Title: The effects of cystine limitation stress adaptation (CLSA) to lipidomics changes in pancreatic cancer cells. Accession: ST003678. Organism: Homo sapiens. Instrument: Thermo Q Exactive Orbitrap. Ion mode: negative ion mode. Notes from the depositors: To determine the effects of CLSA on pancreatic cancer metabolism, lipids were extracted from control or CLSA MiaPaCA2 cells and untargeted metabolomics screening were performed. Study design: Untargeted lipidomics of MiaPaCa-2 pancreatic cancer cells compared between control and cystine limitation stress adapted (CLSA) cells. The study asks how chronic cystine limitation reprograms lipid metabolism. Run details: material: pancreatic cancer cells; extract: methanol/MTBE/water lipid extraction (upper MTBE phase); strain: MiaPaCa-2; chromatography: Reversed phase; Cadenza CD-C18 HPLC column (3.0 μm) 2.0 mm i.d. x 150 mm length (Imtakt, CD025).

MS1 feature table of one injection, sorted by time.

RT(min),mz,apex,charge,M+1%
23.87,463.183,1.4e5,-,-
23.87,389.146,1.4e5,-,-
23.87,227.130,1.4e5,-,-
23.87,233.104,1.4e5,-,-
23.87,289.093,1.4e5,-,-
23.87,269.103,1.3e5,-,-
23.87,313.130,1.3e5,-,-
23.87,377.183,1.3e5,-,-
23.87,365.182,1.3e5,-,-
23.87,285.171,7.3e4,-,-
23.87,537.019,6.4e4,-,-
23.87,346.160,5.5e4,-,-
23.87,939.694,5.3e4,-,-
23.87,168.031,4.8e4,-,-
23.92,201.078,5.3e5,-,-
23.92,954.733,4.2e5,-,-
23.92,435.188,4.1e5,1,15
23.92,463.219,3.9e5,-,-
23.92,391.162,3.4e5,-,-
23.92,479.214,2.7e5,-,-
23.92,403.198,2.6e5,-,-
23.92,347.135,2.5e5,-,-
23.92,315.109,2.4e5,-,-
23.92,301.130,2.4e5,-,-
23.92,896.685,2.4e5,1,53
23.92,433.209,2.4e5,-,-
23.92,243.124,2.2e5,-,-
23.92,493.230,2.1e5,-,-
23.92,475.219,1.9e5,-,-
23.92,491.214,1.9e5,-,-
23.92,476.877,1.8e5,-,-
23.92,379.162,1.6e5,-,-
23.92,535.240,1.5e5,-,-
23.92,477.198,1.4e5,-,-
23.92,519.245,1.2e5,-,-
23.92,301.166,8.2e4,-,-
23.92,553.250,7.8e4,-,-
23.92,521.224,6.4e4,-,-
23.92,363.130,6.1e4,-,-
23.92,507.246,5.5e4,-,-
23.92,199.135,5.5e4,-,-
23.92,429.037,5.3e4,-,-
23.92,583.041,5.1e4,-,-
23.92,531.245,5.1e4,-,-
23.92,507.209,4.8e4,-,-
23.98,419.193,4.6e5,1,19
23.98,840.581,3.4e5,1,47
23.98,257.103,2.9e5,-,-
23.98,858.646,1.9e5,-,-
23.98,403.162,1.8e5,-,-
23.98,373.151,1.8e5,-,-
23.98,509.225,1.6e5,-,-
23.98,335.135,1.5e5,-,-
23.98,503.214,1.4e5,-,-
23.98,481.230,1.3e5,-,-
23.98,276.035,1.2e5,-,-
23.98,187.135,1.1e5,-,-
23.98,407.157,1.0e5,-,-
23.98,186.114,9.1e4,-,-
23.98,501.036,8.9e4,-,-
23.98,478.874,8.3e4,-,-
24.01,1192.798,5.8e5,1,60
24.01,375.167,3.9e5,-,-
24.01,273.135,3.7e5,-,-
24.01,345.156,3.5e5,-,-
24.01,692.624,2.5e5,-,-
24.01,405.177,2.0e5,-,-
24.01,830.612,2.0e5,-,-
24.01,445.209,1.9e5,-,-
24.01,919.634,1.8e5,-,-
24.01,848.656,1.7e5,-,-
24.01,259.082,1.5e5,-,-
24.01,387.167,1.5e5,-,-
24.01,469.030,1.3e5,-,-
24.01,285.098,1.2e5,-,-
24.01,417.214,1.1e5,-,-
24.01,225.114,9.5e4,-,-
24.01,283.192,9.4e4,-,-
24.01,551.271,9.3e4,-,-
24.01,255.161,5.3e4,-,-
24.07,1019.751,3.2e5,-,-
24.07,315.145,2.6e5,-,-
24.07,229.109,1.9e5,-,-
24.07,890.672,1.4e5,-,-
24.07,967.642,1.1e5,-,-
24.07,455.015,1.1e5,-,-
24.07,489.235,9.8e4,-,-
24.07,152.036,8.9e4,-,-
24.07,533.261,8.0e4,-,-
24.13,704.624,4.3e5,1,40
24.13,804.581,2.6e5,1,45
24.13,1331.819,2.1e5,-,-
24.13,187.943,1.9e5,-,-
24.13,948.715,1.4e5,1,85
24.13,369.036,9.9e4,-,-
24.13,668.579,9.3e4,-,-
24.13,351.009,8.1e4,-,-
24.13,383.015,8.1e4,-,-
24.13,274.102,7.1e4,-,-
24.13,365.025,7.0e4,-,-
24.18,291.008,2.7e5,-,-
24.18,920.640,1.5e5,-,-
24.18,1189.771,1.3e5,-,-
24.18,185.046,1.1e5,-,-
24.18,255.124,9.6e4,-,-
24.18,241.072,8.7e4,-,-
24.23,850.639,2.8e5,1,47
24.23,209.005,2.0e5,-,-
24.23,874.658,1.4e5,-,-
24.23,203.093,1.1e5,-,-
24.23,213.016,9.9e4,-,-
24.23,327.145,7.2e4,-,-
24.23,547.240,6.5e4,-,-
24.23,473.005,5.7e4,-,-
24.29,872.681,5.6e5,-,-
24.29,158.979,4.4e5,-,-
24.29,158.976,4.1e5,-,-
24.29,257.939,3.9e5,-,-
24.29,144.993,3.2e5,-,-
24.29,746.573,2.9e5,1,58
24.29,894.376,2.5e5,-,-
24.29,146.055,1.8e5,-,-
24.29,964.638,1.8e5,-,-
24.29,243.088,1.8e5,-,-
24.29,927.684,1.7e5,-,-
24.29,259.936,1.6e5,-,-
24.29,465.235,1.2e5,-,-
24.29,144.924,1.2e5,-,-
24.29,423.328,1.1e5,-,-
24.29,593.283,1.1e5,-,-
24.29,271.082,1.0e5,-,-
24.29,174.050,1.0e5,-,-
24.29,451.183,9.6e4,-,-
24.29,830.596,9.6e4,-,-
24.29,189.041,9.2e4,-,-
24.29,245.067,8.6e4,-,-
24.29,225.077,8.6e4,-,-
24.29,319.104,8.4e4,-,-
24.29,255.233,6.9e4,-,-
24.34,845.655,4.8e5,-,-
24.34,667.554,3.3e5,1,35
24.34,710.635,3.1e5,-,-
24.34,818.633,3.1e5,1,58
24.34,658.529,2.6e5,-,-
24.34,258.916,1.4e5,-,-
24.34,708.619,1.3e5,-,-
24.34,226.967,1.2e5,-,-
24.34,243.161,1.1e5,-,-
24.34,481.230,1.1e5,-,-
24.34,242.944,8.0e4,-,-
24.34,579.304,7.4e4,-,-
24.34,204.974,7.3e4,-,-
24.40,844.651,3.5e5,-,-
24.40,213.039,1.6e5,-,-
24.40,241.034,9.0e4,-,-
24.40,216.096,8.3e4,-,-
24.40,230.029,6.0e4,-,-
24.45,939.684,3.4e5,-,-
24.45,319.039,9.0e4,-,-
24.45,227.054,8.0e4,-,-
24.45,332.922,6.9e4,-,-
24.45,313.239,5.6e4,-,-
24.45,401.042,5.3e4,-,-
24.45,844.954,4.8e4,-,-
24.51,678.609,5.7e5,-,-
24.51,900.656,2.4e5,1,66
24.51,992.733,1.9e5,-,-
24.51,818.597,1.4e5,-,-
24.51,684.546,9.3e4,-,-
24.51,264.935,8.4e4,-,-
24.51,894.951,7.9e4,-,-
24.51,225.114,6.3e4,-,-
24.51,160.977,6.1e4,-,-
24.51,319.003,5.6e4,-,-
24.51,591.267,5.3e4,-,-
24.56,1036.758,4.0e5,1,61
24.56,316.948,3.4e5,-,-
24.56,333.156,2.1e5,-,-
24.56,498.785,1.4e5,-,-
24.56,860.660,1.1e5,-,-
24.56,444.974,9.7e4,-,-
24.56,393.177,8.4e4,-,-
24.56,487.181,7.8e4,-,-
24.56,167.072,7.5e4,-,-
24.56,285.208,6.7e4,-,-
24.56,551.033,6.7e4,-,-
24.56,387.130,6.6e4,-,-
24.56,239.015,6.6e4,-,-
24.56,261.134,6.2e4,-,-
24.56,289.166,6.0e4,-,-
24.56,503.250,5.8e4,-,-
24.56,260.122,5.8e4,-,-
24.56,162.021,5.7e4,-,-
24.56,253.011,5.7e4,-,-
24.56,307.003,5.6e4,-,-
24.56,141.057,5.4e4,-,-
24.56,183.103,5.2e4,-,-
24.56,192.990,5.0e4,-,-
24.61,818.633,2.0e5,-,-
24.61,876.655,2.0e5,-,-
24.61,384.936,1.9e5,-,-
24.61,500.785,1.4e5,-,-
24.61,299.919,1.3e5,-,-
24.61,146.967,1.0e5,-,-
24.61,511.792,9.4e4,-,-
24.61,233.931,8.7e4,-,-
24.61,165.020,7.9e4,-,-
24.61,387.203,7.7e4,-,-
24.61,371.172,7.2e4,-,-
24.61,257.006,6.6e4,-,-
24.61,172.099,5.9e4,-,-
24.61,459.188,5.9e4,-,-
24.61,367.021,5.6e4,-,-
24.61,265.951,5.0e4,-,-
24.65,650.612,6.0e5,1,50
24.65,866.671,4.0e5,1,50
24.65,624.597,1.8e5,-,-
24.65,914.653,1.1e5,-,-
24.65,191.015,7.0e4,-,-
24.65,197.964,6.4e4,-,-
24.65,255.161,5.7e4,-,-
24.65,517.230,5.5e4,-,-
24.65,405.214,5.5e4,-,-
24.65,563.273,5.3e4,-,-
24.65,433.012,5.3e4,-,-
24.65,459.149,4.9e4,-,-
24.71,784.628,5.4e5,1,60
24.71,964.710,4.0e5,1,67
24.71,1072.720,3.4e5,-,-
24.71,936.681,2.8e5,-,-
24.71,743.608,1.3e5,-,-
24.71,838.641,1.1e5,-,-
24.71,990.725,9.7e4,-,-
24.71,796.632,8.5e4,-,-
24.71,445.172,7.1e4,-,-
24.71,242.177,6.7e4,-,-
24.71,151.041,6.6e4,-,-
24.71,475.182,6.3e4,-,-
24.71,415.162,6.3e4,-,-
24.71,561.257,6.2e4,-,-
24.71,245.140,6.0e4,-,-
24.71,902.669,5.3e4,-,-
24.76,305.125,3.1e5,-,-
24.76,178.979,1.4e5,-,-
24.76,301.093,1.1e5,-,-
24.76,213.150,1.1e5,-,-
24.76,423.008,9.5e4,-,-
24.76,824.585,9.1e4,-,-
24.76,333.018,8.4e4,-,-
24.76,307.140,7.9e4,-,-
24.76,253.108,7.5e4,-,-
24.76,151.089,7.3e4,-,-
24.76,264.992,6.8e4,-,-
24.76,349.187,6.8e4,-,-
24.76,376.170,6.6e4,-,-
24.76,507.209,6.6e4,-,-
24.76,211.135,6.0e4,-,-
24.76,515.052,5.7e4,-,-
24.82,680.625,5.7e5,1,52
24.82,786.607,4.9e5,-,-
24.82,982.680,2.0e5,-,-
24.82,239.093,1.8e5,-,-
24.82,884.645,1.6e5,-,-
24.82,331.104,9.3e4,-,-
24.82,535.546,8.2e4,-,-
24.82,407.157,7.3e4,-,-
24.82,431.156,7.2e4,-,-
24.82,218.989,6.6e4,-,-
24.82,503.214,6.5e4,-,-
24.82,287.033,6.5e4,-,-
24.82,341.161,5.8e4,-,-
24.82,301.166,5.7e4,-,-
24.87,913.669,4.9e5,-,-
24.87,808.628,3.8e5,1,50
24.87,577.288,5.3e4,-,-
24.93,403.162,1.9e5,-,-
24.93,263.114,1.8e5,-,-
24.93,190.016,1.1e5,-,-
24.93,361.187,9.0e4,-,-
24.93,203.035,8.0e4,-,-
24.93,429.177,7.1e4,-,-
24.93,331.177,6.3e4,-,-
24.96,361.151,3.9e5,-,-
24.96,828.601,3.7e5,-,-
24.96,872.684,3.2e5,-,-
24.96,830.678,3.2e5,-,-
24.96,806.692,3.1e5,-,-
24.96,792.618,2.8e5,-,-
24.96,474.880,2.3e5,-,-
24.96,303.145,2.0e5,-,-
24.96,189.932,1.3e5,-,-
24.96,497.024,7.3e4,-,-
24.96,153.104,6.9e4,-,-
25.00,684.593,3.0e5,-,-
25.00,734.634,2.0e5,-,-
25.00,373.187,1.9e5,-,-
25.00,159.104,1.7e5,-,-
25.00,271.192,7.9e4,-,-
25.00,440.999,6.0e4,-,-
25.03,806.602,6.0e5,1,36
25.03,241.011,2.9e5,-,-
25.03,735.632,2.9e5,-,-
25.03,826.599,2.8e5,1,62
25.03,144.046,1.8e5,-,-
25.03,786.633,1.7e5,-,-
25.03,405.017,1.7e5,-,-
25.03,183.067,1.7e5,-,-
25.03,285.135,1.3e5,-,-
25.03,472.883,1.2e5,-,-
25.03,415.021,6.8e4,-,-
25.03,274.996,6.6e4,-,-
25.09,730.580,4.5e5,-,-
25.09,940.709,4.2e5,1,49
25.09,321.120,1.3e5,-,-
25.09,489.235,1.1e5,-,-
25.09,423.188,9.2e4,-,-
25.09,435.224,7.4e4,-,-
25.09,285.207,7.2e4,-,-
25.09,245.067,7.2e4,-,-
25.09,326.989,6.9e4,-,-
25.15,158.976,3.8e5,1,20
25.15,858.629,2.4e5,-,-
25.15,519.245,1.2e5,-,-
25.15,421.209,1.1e5,-,-
25.15,319.104,9.5e4,-,-
25.15,459.188,9.3e4,-,-
25.15,489.198,9.3e4,-,-
25.15,301.093,8.4e4,-,-
25.15,204.974,8.1e4,-,-
25.15,387.203,7.6e4,-,-
25.15,287.033,7.0e4,-,-
25.15,393.177,6.8e4,-,-
25.15,376.170,6.6e4,-,-
25.15,365.182,6.4e4,-,-
25.15,275.077,6.1e4,-,-
25.15,383.015,6.0e4,-,-
25.15,283.192,5.8e4,-,-
25.15,431.156,5.7e4,-,-
25.15,241.181,5.6e4,-,-
25.15,565.252,5.4e4,-,-
25.15,487.181,5.4e4,-,-
25.20,379.162,1.5e5,-,-
25.20,253.145,1.1e5,-,-
25.20,271.001,9.0e4,-,-
25.20,213.000,9.0e4,-,-
25.20,419.157,8.8e4,-,-
25.20,255.197,8.3e4,-,-
25.20,371.172,7.5e4,-,-
25.20,465.018,7.3e4,-,-
25.20,437.204,7.1e4,-,-
25.20,253.011,7.0e4,-,-
25.20,271.082,6.9e4,-,-
25.20,163.041,6.9e4,-,-
25.26,259.001,2.9e5,-,-
25.26,273.017,2.2e5,-,-
25.26,962.616,1.3e5,-,-
25.26,271.228,1.1e5,-,-
25.26,1192.791,6.8e4,-,-
25.26,415.161,6.2e4,-,-
25.31,766.662,4.0e5,1,63
25.31,953.701,3.3e5,-,-
25.31,319.140,2.7e5,-,-
25.31,169.088,1.6e5,-,-
25.31,250.145,1.2e5,-,-
25.31,547.240,6.0e4,-,-
25.31,431.033,5.5e4,-,-
25.31,353.025,5.1e4,-,-
25.35,732.595,3.8e5,1,46
25.35,620.599,3.3e5,-,-
25.35,1139.756,1.6e5,1,93
25.35,708.617,1.5e5,-,-
25.35,255.026,1.2e5,-,-
25.35,420.197,1.1e5,-,-
25.35,356.999,5.5e4,-,-
25.35,275.150,4.9e4,-,-
25.41,810.644,1.6e5,-,-
25.41,387.027,1.3e5,-,-
25.41,1165.771,1.2e5,-,-
25.41,144.925,1.2e5,-,-
25.41,185.119,1.0e5,-,-
25.41,253.109,8.9e4,-,-
25.41,241.072,8.2e4,-,-
25.41,144.068,7.8e4,-,-
25.41,365.025,4.8e4,-,-
25.46,447.188,2.0e5,-,-
25.46,391.198,1.9e5,-,-
25.46,665.631,1.5e5,-,-
25.46,473.283,1.1e5,-,-
25.52,898.660,3.8e5,1,82
25.52,872.686,3.4e5,-,-
25.52,275.114,1.9e5,-,-
25.52,696.616,1.8e5,-,-
25.52,477.235,1.7e5,-,-
25.52,169.052,1.7e5,-,-
25.52,477.198,1.2e5,-,-
25.52,151.089,1.1e5,-,-
25.52,433.049,1.1e5,-,-
25.52,553.250,9.9e4,-,-
25.52,465.199,9.6e4,-,-
25.52,269.140,5.3e4,-,-
